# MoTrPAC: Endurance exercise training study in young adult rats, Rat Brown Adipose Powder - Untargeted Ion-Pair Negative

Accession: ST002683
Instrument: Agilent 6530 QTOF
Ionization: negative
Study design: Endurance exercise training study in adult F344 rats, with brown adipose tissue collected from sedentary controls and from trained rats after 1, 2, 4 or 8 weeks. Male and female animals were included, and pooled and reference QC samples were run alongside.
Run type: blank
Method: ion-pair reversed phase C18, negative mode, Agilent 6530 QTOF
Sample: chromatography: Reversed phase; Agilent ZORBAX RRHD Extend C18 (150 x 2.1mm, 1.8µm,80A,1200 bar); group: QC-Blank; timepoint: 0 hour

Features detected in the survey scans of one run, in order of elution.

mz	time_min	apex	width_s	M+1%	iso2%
631.870	4.61	1.5e3	8	-	-
205.846	4.63	1.8e3	24	-	-
571.913	4.63	1.6e3	21	-	-
760.814	4.63	1.5e3	6	-	-
644.009	4.65	1.8e3	6	-	-
533.937	4.65	1.7e3	8	-	-
173.102	4.66	3.0e3	8	-	-
255.105	4.66	2.6e3	11	-	-
346.056	4.66	2.5e3	8	-	-
431.067	4.66	2.0e3	6	-	-
495.098	4.66	1.6e3	6	-	-
513.069	4.68	1.7e3	6	-	-
349.065	4.68	1.7e3	7	-	-
230.872	4.68	1.6e3	14	-	-
331.092	4.70	4.5e3	8	-	-
413.094	4.70	2.9e3	9	-	-
633.952	4.70	1.8e3	32	-	-
589.055	4.71	2.0e3	5	-	-
708.878	4.71	1.8e3	30	-	-
663.861	4.71	1.6e3	14	-	-
349.939	4.73	3.1e3	107	-	-
527.918	4.73	1.8e3	12	-	-
531.979	4.75	3.0e3	125	-	-
656.951	4.75	2.2e3	68	-	-
599.968	4.75	1.5e3	10	-	-
594.946	4.75	1.5e3	15	-	-
481.894	4.75	1.5e3	15	-	-
287.777	4.75	1.5e3	6	-	-
445.919	4.76	2.0e3	23	-	-
575.942	4.76	1.9e3	23	-	-
289.992	4.76	1.9e3	37	-	-
693.926	4.76	1.9e3	52	-	-
513.941	4.76	1.6e3	4	-	-
589.932	4.76	1.6e3	45	-	-
568.924	4.76	1.6e3	19	-	-
530.922	4.78	2.4e3	120	-	-
303.902	4.78	2.2e3	78	-	-
103.921	4.78	2.0e3	77	-	-
432.946	4.78	1.7e3	6	-	-
370.922	4.79	3.2e3	45	-	-
505.936	4.79	2.6e3	127	-	-
620.846	4.79	1.7e3	19	-	-
374.925	4.79	1.6e3	22	-	-
683.825	4.79	1.6e3	7	-	-
369.915	4.79	1.5e3	13	-	-
626.862	4.79	1.5e3	11	-	-
525.901	4.81	3.6e3	72	-	-
607.904	4.81	3.3e3	71	-	-
225.925	4.81	2.5e3	57	-	-
702.845	4.81	1.9e3	19	-	-
599.830	4.81	1.7e3	20	-	-
300.010	4.81	1.6e3	8	-	-
590.869	4.81	1.6e3	11	-	-
687.912	4.83	3.6e3	108	-	-
623.883	4.83	2.9e3	76	-	-
393.967	4.83	1.5e3	7	-	-
431.942	4.84	3.1e3	46	-	-
705.888	4.84	2.6e3	31	-	-
769.911	4.84	2.3e3	120	-	-
573.957	4.84	2.2e3	12	-	-
787.890	4.84	1.9e3	7	-	-
430.952	4.84	1.9e3	23	-	-
572.839	4.84	1.8e3	13	-	-
613.981	4.86	2.0e3	72	-	-
616.933	4.86	1.9e3	8	-	-
652.917	4.86	1.8e3	57	-	-
565.890	4.86	1.8e3	12	-	-
454.888	4.86	1.6e3	7	-	-
521.804	4.86	1.6e3	8	-	-
605.910	4.88	4.3e3	100	-	-
587.937	4.88	2.9e3	115	-	-
532.922	4.88	2.6e3	44	-	-
608.908	4.88	2.2e3	72	-	-
678.814	4.88	2.0e3	19	-	-
667.856	4.88	1.7e3	21	-	-
789.874	4.88	1.6e3	7	-	-
723.887	4.88	1.6e3	6	-	-
690.910	4.88	1.5e3	18	-	-
722.885	4.88	1.5e3	20	-	-
199.851	4.89	3.1e3	68	-	-
366.923	4.89	2.8e3	81	-	-
747.867	4.89	2.0e3	18	-	-
512.951	4.89	1.8e3	30	-	-
472.966	4.89	1.8e3	41	-	-
496.926	4.89	1.7e3	13	-	-
553.933	4.89	1.5e3	6	-	-
632.879	4.89	1.5e3	11	-	-
762.896	4.91	2.1e3	17	67	-
566.909	4.91	2.0e3	32	-	-
414.925	4.91	1.9e3	18	-	-
605.802	4.91	1.8e3	24	-	-
425.862	4.91	1.7e3	22	-	-
638.881	4.91	1.7e3	33	-	-
685.819	4.91	1.6e3	14	-	-
603.911	4.91	1.6e3	22	-	-
688.909	4.91	1.6e3	10	-	-
533.912	4.91	1.5e3	9	-	-
483.891	4.93	2.7e3	68	-	-
689.899	4.93	2.1e3	33	-	-
327.955	4.93	1.8e3	84	-	-
